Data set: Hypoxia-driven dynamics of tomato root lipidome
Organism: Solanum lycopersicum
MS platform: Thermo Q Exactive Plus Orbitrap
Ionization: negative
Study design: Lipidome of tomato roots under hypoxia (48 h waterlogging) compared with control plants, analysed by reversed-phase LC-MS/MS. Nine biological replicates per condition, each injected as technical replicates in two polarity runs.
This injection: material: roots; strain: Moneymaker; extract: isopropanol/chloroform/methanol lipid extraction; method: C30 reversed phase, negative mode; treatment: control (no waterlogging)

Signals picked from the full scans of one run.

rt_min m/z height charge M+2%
1.03 323.187 3.0e5 - -
1.03 197.950 3.0e5 - -
1.03 165.055 2.9e5 - -
1.03 439.233 2.8e5 - -
1.03 247.119 2.5e5 - -
1.05 205.013 8.4e5 - -
1.05 449.210 8.3e5 - -
1.05 285.117 7.9e5 - -
1.05 347.060 7.3e5 - -
1.05 331.122 6.9e5 - -
1.05 431.095 5.8e5 - -
1.05 114.937 5.6e5 - -
1.05 373.223 5.6e5 - -
1.05 371.144 5.1e5 - -
1.05 353.198 4.4e5 - -
1.05 429.250 4.2e5 - -
1.05 157.086 4.1e5 - -
1.05 117.018 4.1e5 - -
1.05 343.213 3.7e5 - -
1.05 273.071 3.7e5 - -
1.05 387.139 3.6e5 - -
1.05 327.182 3.5e5 - -
1.05 292.011 3.2e5 - -
1.05 181.086 3.0e5 - -
1.05 391.134 2.9e5 - -
1.05 373.123 2.8e5 - -
1.05 155.070 2.2e5 - -
1.05 122.023 2.1e5 - -
1.08 443.126 9.1e5 - -
1.08 171.946 9.0e5 - -
1.08 307.159 9.0e5 - -
1.08 361.133 8.2e5 - -
1.08 311.872 7.7e5 - -
1.08 317.161 7.3e5 - -
1.08 483.246 6.3e5 - -
1.08 309.875 5.5e5 3 -
1.08 429.186 5.3e5 - -
1.08 197.020 5.2e5 - -
1.08 207.051 3.5e5 - -
1.08 313.870 3.3e5 - -
1.11 319.904 9.0e5 - -
1.11 355.213 8.9e5 - -
1.11 375.021 8.7e5 - -
1.11 287.150 8.7e5 - -
1.11 237.117 8.5e5 - -
1.11 303.145 7.0e5 - -
1.11 346.131 5.0e5 - -
1.11 543.251 4.1e5 - -
1.11 178.020 4.1e5 - -
1.11 185.118 3.3e5 - -
1.11 351.218 3.2e5 - -
1.11 231.931 3.2e5 - -
1.11 379.034 3.1e5 - -
1.13 369.229 8.7e5 - -
1.13 347.144 8.3e5 - -
1.13 166.046 7.5e5 - -
1.13 357.164 7.2e5 - -
1.13 281.076 6.9e5 - -
1.13 367.212 5.9e5 - -
1.13 411.175 5.8e5 - -
1.13 209.154 3.6e5 - -
1.13 261.070 3.2e5 - -
1.13 315.182 3.2e5 - -
1.13 388.207 2.9e5 - -
1.13 639.287 2.1e5 - -
1.16 339.074 7.4e5 - -
1.16 221.118 6.8e5 - -
1.16 266.005 6.4e5 - -
1.16 243.160 6.1e5 - -
1.16 455.165 5.5e5 - -
1.16 402.222 5.3e5 - -
1.16 139.112 5.3e5 - -
1.16 345.156 5.2e5 - -
1.16 319.192 4.9e5 - -
1.16 373.159 4.5e5 - -
1.16 537.047 4.3e5 - -
1.16 379.214 4.0e5 - -
1.16 623.318 4.0e5 - -
1.16 749.285 4.0e5 - -
1.16 301.102 3.9e5 - -
1.16 355.149 3.8e5 - -
1.16 479.201 3.4e5 - -
1.16 461.276 3.4e5 - -
1.16 513.243 3.2e5 - -
1.16 231.160 3.2e5 - -
1.16 459.196 2.8e5 - -
1.16 517.238 2.8e5 - -
1.16 439.206 2.7e5 - -
1.16 491.159 2.7e5 - -
1.16 191.028 2.7e5 - -
1.16 457.217 2.5e5 - -
1.16 515.259 2.4e5 - -
1.16 353.234 2.4e5 - -
1.16 371.244 2.3e5 - -
1.16 504.188 2.3e5 - -
1.16 487.228 2.1e5 - -
1.16 281.176 2.1e5 - -
1.16 269.176 2.0e5 - -
1.18 251.165 8.4e5 - -
1.18 303.117 8.0e5 - -
1.18 393.085 7.8e5 - -
1.18 559.285 7.7e5 - -
1.18 393.101 7.5e5 - -
1.18 453.159 7.2e5 - -
1.18 209.118 7.1e5 - -
1.18 633.401 6.8e5 - -
1.18 313.166 6.7e5 - -
1.18 795.276 6.6e5 - -
1.18 511.277 6.4e5 - -
1.18 435.224 5.5e5 - -
1.18 399.239 5.0e5 - -
1.18 493.317 4.9e5 - -
1.18 438.099 4.8e5 - -
1.18 307.192 4.2e5 - -
1.18 313.239 4.0e5 - -
1.18 211.134 3.8e5 - -
1.18 369.164 3.7e5 - -
1.18 257.176 3.4e5 - -
1.18 499.228 3.4e5 - -
1.18 235.170 3.2e5 - -
1.18 365.054 2.8e5 - -
1.18 368.099 2.8e5 - -
1.18 469.217 2.4e5 - -
1.18 497.212 2.3e5 - -
1.18 473.212 2.3e5 - -
1.18 605.291 2.2e5 - -
1.18 285.207 2.0e5 - -
1.18 395.244 2.0e5 - -
1.18 385.223 1.8e5 - -
1.21 499.264 7.9e5 - -
1.21 334.058 7.1e5 - -
1.21 387.175 7.0e5 1 -
1.21 195.138 6.2e5 - -
1.21 455.238 5.7e5 - -
1.21 527.260 5.4e5 - -
1.21 122.897 4.8e5 - -
1.21 501.244 4.5e5 1 -
1.21 194.082 4.0e5 - -
1.21 295.192 3.6e5 1 -
1.21 201.149 3.5e5 - -
1.21 335.223 2.7e5 - -
1.21 481.217 2.5e5 - -
1.21 437.191 2.4e5 - -
1.21 479.238 2.0e5 - -
1.21 495.232 1.6e5 - -
1.24 481.253 6.9e5 1 -
1.24 541.277 3.6e5 - -
1.24 397.015 1.4e5 - -
1.26 381.225 8.2e5 1 -
1.26 691.379 7.5e5 1 -
1.26 314.973 6.2e5 - -
1.26 409.219 4.3e5 - -
1.26 675.388 2.9e5 - -
1.26 366.084 2.6e5 - -
1.26 382.260 2.5e5 - -
1.26 433.172 2.3e5 - -
1.26 447.275 2.3e5 - -
1.26 359.223 1.8e5 - -
1.26 280.047 1.6e5 - -
1.29 239.067 4.8e5 - -
1.29 299.223 3.9e5 - -
1.29 419.190 3.8e5 - -
1.29 277.946 3.0e5 - -
1.29 278.025 1.8e5 - -
1.29 498.253 1.7e5 - -
1.29 497.121 1.4e5 - -
1.29 172.097 1.2e5 - -
1.32 255.160 5.4e5 - -
1.32 327.117 5.0e5 - -
1.32 498.099 2.6e5 - -
1.32 379.170 2.3e5 - -
1.32 519.126 2.3e5 - -
1.32 519.254 2.0e5 - -
1.32 473.136 2.0e5 - -
1.32 249.150 1.9e5 - -
1.32 338.134 1.9e5 - -
1.32 215.084 1.8e5 - -
1.32 163.024 1.5e5 - -
1.32 389.180 1.4e5 - -
1.32 299.123 1.4e5 - -
1.32 302.169 1.3e5 - -
1.32 112.945 1.1e5 - -
1.34 688.371 2.6e5 - -
1.34 503.338 2.2e5 - -
1.34 161.045 1.9e5 - -
1.34 111.007 1.3e5 - -
1.34 411.148 1.1e5 - -
1.34 146.938 1.0e5 - -
1.34 223.046 1.0e5 - -
1.34 452.157 1.0e5 - -
1.34 112.988 9.7e4 - -
1.34 352.993 8.3e4 - -
1.37 415.270 6.3e5 - -
1.37 330.950 2.6e5 - -
1.37 341.179 1.8e5 - -
1.37 177.055 1.3e5 - -
1.40 430.164 7.2e5 - -
1.40 170.832 7.0e5 - -
1.40 483.233 6.7e5 - -
1.40 168.835 4.5e5 - -
1.40 237.149 3.9e5 - -
1.40 512.192 3.3e5 - -
1.40 432.161 2.6e5 - -
1.40 789.383 2.1e5 - -
1.40 540.118 2.0e5 - -
1.40 552.176 1.5e5 - -
1.40 359.223 1.2e5 - -
1.40 379.070 1.1e5 - -
1.42 477.222 3.8e5 - -
1.42 138.027 1.9e5 - -
1.42 193.035 1.7e5 - -
1.42 217.108 8.6e4 - -
1.42 205.044 8.1e4 - -
1.45 707.375 1.4e5 - -
1.45 505.275 1.4e5 - -
1.45 252.044 1.0e5 - -
1.48 279.164 2.2e5 - -
1.48 531.303 1.1e5 - -
1.50 625.299 3.4e5 - -
1.50 265.163 2.2e5 - -
1.50 555.293 1.7e5 - -
1.50 401.191 8.9e4 - -
1.50 275.169 8.2e4 - -
1.53 325.059 6.0e5 - -
1.53 302.046 3.8e5 - -
1.53 365.073 1.9e5 - -
1.53 389.191 1.5e5 - -
1.53 591.213 1.0e5 - -
1.53 178.044 8.0e4 - -
1.53 558.301 7.9e4 - -
1.56 257.049 5.5e5 - -
1.56 583.288 3.3e5 - -
1.56 337.138 2.4e5 - -
1.56 417.229 1.3e5 - -
1.56 115.961 1.0e5 - -
1.56 503.260 1.0e5 - -
1.56 157.122 9.4e4 - -
1.56 368.207 8.0e4 - -
1.58 347.089 2.7e5 - -
1.58 471.232 2.3e5 - -
1.58 267.197 1.6e5 - -
1.58 301.075 1.2e5 - -
1.58 673.383 1.0e5 - -
1.61 133.922 8.6e5 - -
1.61 369.228 5.8e5 1 -
1.61 423.148 5.3e5 1 -
1.61 468.146 5.1e5 1 -
1.61 335.170 2.3e5 - -
1.61 359.977 1.4e5 - -
1.61 159.938 1.4e5 - -
1.61 115.880 1.3e5 - -
1.61 115.923 1.3e5 - -
1.61 112.003 1.3e5 - -
1.61 380.228 1.0e5 - -
1.61 149.023 9.9e4 - -
1.61 136.871 9.3e4 - -
1.61 269.139 8.8e4 - -
1.61 459.196 8.4e4 - -
1.61 201.858 7.9e4 - -
1.64 686.395 2.0e5 - -
1.64 403.131 1.7e5 - -
1.64 706.363 1.6e5 - -
1.64 305.212 1.1e5 - -
1.64 132.925 9.2e4 - -
1.64 645.231 8.8e4 - -
1.66 562.315 8.9e5 - -
1.66 282.017 3.2e5 - -
1.66 754.402 1.7e5 1 -
1.66 277.145 1.7e5 - -
1.66 422.230 1.3e5 - -
1.66 171.138 1.2e5 - -
1.66 718.417 9.8e4 - -
1.66 573.234 9.3e4 - -
1.69 441.177 5.1e5 1 -
1.69 354.204 3.5e5 - -
1.69 627.248 3.0e5 - -
1.69 271.065 2.8e5 - -
1.69 316.062 2.3e5 - -
1.69 395.171 2.2e5 - -
1.69 555.154 1.9e5 1 -
1.69 385.202 1.6e5 - -
1.69 220.063 1.4e5 - -
1.69 512.298 1.4e5 - -
1.69 373.159 1.2e5 - -
1.69 194.035 1.1e5 - -
1.69 452.997 9.4e4 - -
1.69 457.183 9.1e4 - -
1.69 472.235 9.0e4 - -
1.71 170.832 8.1e5 - -
1.71 431.126 7.7e5 1 -
1.71 142.928 7.3e5 - -
1.71 168.835 6.5e5 - -
1.71 172.829 3.6e5 - -
1.71 509.164 3.6e5 - -
1.71 477.116 3.2e5 1 -
1.71 348.074 2.8e5 - -
1.71 174.828 1.5e5 - -
1.71 158.081 1.3e5 - -
1.71 188.100 1.1e5 - -
1.71 178.864 1.1e5 - -
1.71 357.207 9.9e4 - -
1.71 348.239 8.9e4 - -
1.71 467.238 8.6e4 - -
1.71 236.105 8.1e4 - -
1.74 625.232 2.1e5 - -
1.74 115.915 1.5e5 - -
1.74 416.274 1.4e5 - -
1.74 346.945 1.4e5 - -
1.74 229.181 1.3e5 - -
1.74 609.340 1.0e5 - -
1.77 301.138 5.6e5 1 -
1.77 563.318 3.5e5 - -
1.77 216.853 3.5e5 - -
1.77 315.154 2.7e5 - -
1.77 147.920 2.5e5 - -
1.77 467.111 1.8e5 - -
1.77 115.923 1.8e5 - -
1.77 314.968 1.5e5 - -
1.77 559.221 1.4e5 - -
1.77 539.220 1.3e5 - -
1.77 488.267 1.3e5 - -
1.77 585.210 1.3e5 - -
1.77 413.255 1.2e5 - -
1.77 472.216 1.1e5 - -
1.77 160.990 8.0e4 - -
1.77 239.087 7.8e4 - -
1.80 349.159 4.3e5 - -
1.80 511.188 3.7e5 - -
1.80 403.206 3.6e5 1 -
1.80 146.922 3.4e5 - -
1.80 325.239 2.8e5 - -
1.80 415.318 2.6e5 - -
1.80 419.190 2.4e5 - -
1.80 315.254 2.2e5 - -
1.80 487.264 2.2e5 - -
1.80 463.163 2.2e5 1 -
1.80 503.095 1.3e5 - -
1.80 628.250 1.3e5 - -
1.80 362.971 9.5e4 - -
1.80 195.023 8.6e4 - -
1.82 149.936 9.0e5 - -
1.82 417.147 6.6e5 1 -
1.82 483.266 5.2e5 1 -
1.82 291.161 2.1e5 - -
1.82 439.243 1.9e5 1 -
1.82 146.938 1.3e5 - -
1.82 389.146 1.1e5 - -
1.82 407.101 1.1e5 - -
1.82 217.854 9.1e4 - -
1.85 437.215 2.2e5 - -
1.85 388.179 1.8e5 1 -
1.85 595.289 1.8e5 - -
1.85 344.078 1.4e5 - -
1.85 617.409 1.3e5 - -
1.85 396.156 1.3e5 - -
1.85 452.093 1.2e5 - -
1.85 432.241 9.0e4 - -
1.85 402.078 8.2e4 - -
1.88 441.253 4.6e5 1 -
1.88 483.206 2.3e5 1 -
1.88 597.341 2.2e5 1 -
1.88 369.243 1.8e5 - -
1.88 600.343 1.2e5 - -
1.88 691.383 1.1e5 - -
1.88 353.170 1.1e5 - -
1.90 409.239 2.6e5 - -
1.90 281.176 1.8e5 - -
1.90 707.377 1.3e5 - -
1.90 159.041 1.0e5 - -
1.90 331.149 8.9e4 - -
1.90 445.209 8.3e4 - -
1.93 360.974 2.7e5 - -
1.93 478.209 2.4e5 - -
1.93 102.931 2.1e5 - -
1.93 435.275 1.8e5 - -
1.93 567.326 1.4e5 - -
1.93 320.223 1.1e5 - -
1.93 297.234 1.1e5 - -
1.93 211.018 1.0e5 - -
1.93 350.163 9.3e4 - -
1.93 558.181 8.3e4 - -
1.95 387.175 6.9e5 - -
1.95 130.928 4.6e5 - -
1.95 305.150 3.9e5 1 -
1.95 463.137 3.1e5 - -
1.95 380.093 1.5e5 - -
1.95 387.218 1.5e5 - -
1.95 457.253 1.3e5 - -
1.95 458.285 9.3e4 - -
1.95 339.130 9.2e4 - -
1.95 509.248 8.0e4 - -
1.95 330.950 7.9e4 - -
1.98 501.100 8.7e5 1 -
1.98 221.154 5.6e5 1 -
1.98 194.014 3.1e5 - -
1.98 358.977 2.4e5 - -
1.98 547.158 2.1e5 - -
1.98 378.120 1.8e5 - -
1.98 115.924 1.6e5 - -
1.98 115.878 1.6e5 - -
